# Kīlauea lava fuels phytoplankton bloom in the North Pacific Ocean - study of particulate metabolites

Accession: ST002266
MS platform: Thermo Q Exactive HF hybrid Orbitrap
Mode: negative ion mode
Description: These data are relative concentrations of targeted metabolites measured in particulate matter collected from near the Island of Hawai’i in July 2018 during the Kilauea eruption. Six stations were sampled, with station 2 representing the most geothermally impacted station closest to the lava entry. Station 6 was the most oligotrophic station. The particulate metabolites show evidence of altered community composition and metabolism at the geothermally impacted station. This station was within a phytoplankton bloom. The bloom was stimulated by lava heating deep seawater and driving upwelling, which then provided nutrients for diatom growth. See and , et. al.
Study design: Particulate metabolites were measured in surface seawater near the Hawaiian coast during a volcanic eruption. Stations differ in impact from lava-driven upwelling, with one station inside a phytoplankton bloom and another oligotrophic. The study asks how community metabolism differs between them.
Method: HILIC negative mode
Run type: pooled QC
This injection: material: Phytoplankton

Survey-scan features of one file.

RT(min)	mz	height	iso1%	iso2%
15.06	96.7137	5.9e5	-	-
15.06	339.9046	5.3e5	-	-
15.06	60.8694	4.6e5	-	-
15.06	61.1147	4.6e5	-	-
15.08	152.9168	2.3e6	-	-
15.08	118.9410	4.9e5	-	-
15.08	256.8771	4.0e5	-	-
15.09	103.9978	4.9e5	-	-
15.11	90.9702	1.9e6	-	-
15.11	60.0079	1.4e6	-	-
15.11	138.9370	1.0e6	-	-
15.23	346.8723	5.9e5	-	-
15.23	348.8699	4.9e5	-	-
15.28	106.0399	4.8e5	-	-
15.34	107.0352	4.0e5	-	-
15.39	123.9011	8.5e5	-	-
15.42	96.9686	4.3e5	-	-
15.43	106.0399	4.6e5	-	-
15.49	132.9834	1.0e6	-	-
15.66	60.9832	5.7e5	-	-
15.68	106.0400	9.7e5	-	-
15.68	83.0239	4.0e5	-	-
15.79	106.0399	5.6e5	-	-
15.82	132.9834	1.1e6	-	-
15.82	255.2333	7.4e5	14	-
15.86	107.0352	4.6e5	-	-
15.88	98.9548	1.4e6	-	-
15.89	238.8701	6.3e5	-	-
15.92	240.8709	1.1e6	-	-
15.92	234.8722	5.8e5	-	-
15.92	242.8732	4.0e5	-	-
15.96	237.8713	6.3e5	-	-
15.96	236.8705	4.1e5	-	-
15.96	239.8714	4.0e5	-	-
16.03	60.8694	3.7e5	-	-
16.13	61.0014	4.0e5	-	-
16.14	106.0400	1.0e6	-	-
16.14	83.0239	4.4e5	-	-
16.30	61.1147	3.8e5	-	-
16.30	60.8694	3.6e5	-	-
